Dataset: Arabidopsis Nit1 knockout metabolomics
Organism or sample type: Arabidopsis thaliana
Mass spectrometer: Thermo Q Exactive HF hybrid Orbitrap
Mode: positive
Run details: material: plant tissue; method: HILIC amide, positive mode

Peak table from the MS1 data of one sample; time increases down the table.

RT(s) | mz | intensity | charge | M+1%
550 | 372.201 | 2.8e6 | - | -
550 | 344.135 | 1.5e6 | - | -
550 | 188.151 | 1.2e6 | - | -
550 | 84.081 | 5.3e6 | - | -
550 | 189.878 | 2.0e6 | - | -
550 | 188.445 | 1.9e6 | - | -
550 | 144.138 | 1.6e6 | - | -
550 | 60.081 | 1.2e6 | - | -
551 | 192.378 | 1.7e6 | - | -
551 | 186.020 | 1.7e6 | - | -
552 | 129.066 | 2.4e6 | - | -
552 | 233.161 | 1.8e6 | - | -
552 | 244.166 | 3.2e6 | 1 | 18
552 | 163.133 | 2.3e6 | - | -
552 | 269.106 | 2.0e6 | - | -
552 | 410.166 | 1.3e6 | - | -
552 | 61.544 | 1.2e6 | - | -
553 | 259.093 | 6.6e6 | 1 | 11
553 | 177.087 | 6.3e6 | 1 | 7
553 | 434.188 | 3.1e6 | 1 | 20
553 | 321.178 | 1.5e6 | - | -
553 | 184.082 | 1.4e6 | - | -
553 | 205.155 | 1.3e6 | - | -
554 | 256.085 | 9.0e6 | 1 | 8
554 | 205.082 | 6.5e6 | 1 | 8
554 | 250.092 | 6.3e6 | - | -
554 | 293.098 | 5.2e6 | - | -
554 | 263.088 | 4.3e6 | - | -
554 | 197.173 | 1.9e6 | - | -
554 | 141.001 | 1.7e6 | - | -
554 | 306.150 | 1.6e6 | - | -
554 | 204.098 | 1.4e6 | - | -
555 | 292.103 | 9.7e6 | 1 | 9
555 | 260.172 | 4.3e6 | 1 | 12
555 | 235.093 | 2.8e6 | - | -
555 | 118.086 | 2.8e6 | - | -
555 | 331.151 | 1.7e6 | 1 | 14
555 | 173.140 | 1.2e6 | - | -
555 | 84.045 | 4.2e6 | - | -
555 | 100.076 | 6.8e6 | 1 | 7
555 | 184.066 | 1.5e6 | - | -
555 | 522.204 | 1.5e6 | - | -
556 | 395.130 | 6.2e6 | 1 | 12
556 | 100.076 | 5.2e6 | - | -
556 | 338.156 | 4.1e6 | - | -
556 | 256.130 | 3.2e6 | 1 | 16
556 | 247.140 | 2.7e6 | - | -
556 | 90.055 | 2.4e6 | - | -
556 | 61.040 | 2.0e6 | - | -
556 | 344.195 | 1.8e6 | - | -
556 | 184.083 | 1.7e6 | - | -
556 | 246.157 | 1.5e6 | - | -
556 | 288.119 | 1.3e6 | - | -
556 | 302.135 | 1.2e6 | - | -
556 | 262.104 | 1.2e6 | - | -
556 | 431.262 | 1.5e6 | - | -
556 | 132.048 | 1.4e6 | - | -
557 | 263.172 | 6.3e6 | 1 | 11
557 | 88.076 | 5.0e6 | - | -
557 | 292.169 | 2.4e6 | 1 | 18
557 | 290.099 | 2.3e6 | 1 | 12
557 | 257.197 | 1.2e6 | - | -
558 | 133.061 | 4.9e6 | - | -
558 | 492.193 | 2.0e6 | 1 | 30
558 | 166.671 | 1.4e6 | - | -
558 | 161.536 | 1.3e6 | - | -
559 | 103.052 | 1.5e6 | - | -
559 | 165.074 | 7.9e6 | - | -
559 | 84.045 | 5.7e6 | 1 | 5
559 | 74.060 | 5.6e6 | - | -
559 | 74.024 | 4.3e6 | - | -
559 | 347.140 | 3.3e6 | - | -
559 | 327.141 | 3.1e6 | - | -
559 | 165.071 | 2.3e6 | - | -
559 | 93.045 | 1.3e6 | - | -
559 | 143.082 | 1.2e6 | - | -
560 | 157.075 | 5.3e6 | - | -
560 | 95.060 | 1.4e6 | - | -
560 | 161.538 | 1.4e6 | - | -
560 | 222.061 | 1.4e6 | - | -
560 | 111.055 | 2.5e6 | - | -
560 | 83.061 | 1.2e6 | - | -
561 | 100.076 | 6.8e6 | - | -
561 | 170.093 | 4.3e6 | - | -
561 | 248.197 | 4.2e6 | - | -
561 | 277.151 | 1.6e6 | - | -
562 | 73.064 | 1.5e6 | - | -
562 | 871.566 | 2.5e6 | - | -
562 | 621.458 | 1.7e6 | - | -
562 | 176.382 | 1.6e6 | - | -
563 | 174.484 | 7.1e6 | - | -
563 | 175.757 | 6.7e6 | - | -
563 | 87.079 | 1.7e6 | - | -
563 | 70.064 | 1.5e6 | - | -
563 | 177.082 | 1.4e6 | - | -
563 | 70.065 | 8.6e6 | - | -
563 | 360.151 | 7.0e6 | - | -
563 | 172.321 | 6.7e6 | - | -
563 | 174.481 | 4.2e6 | - | -
563 | 87.306 | 3.5e6 | - | -
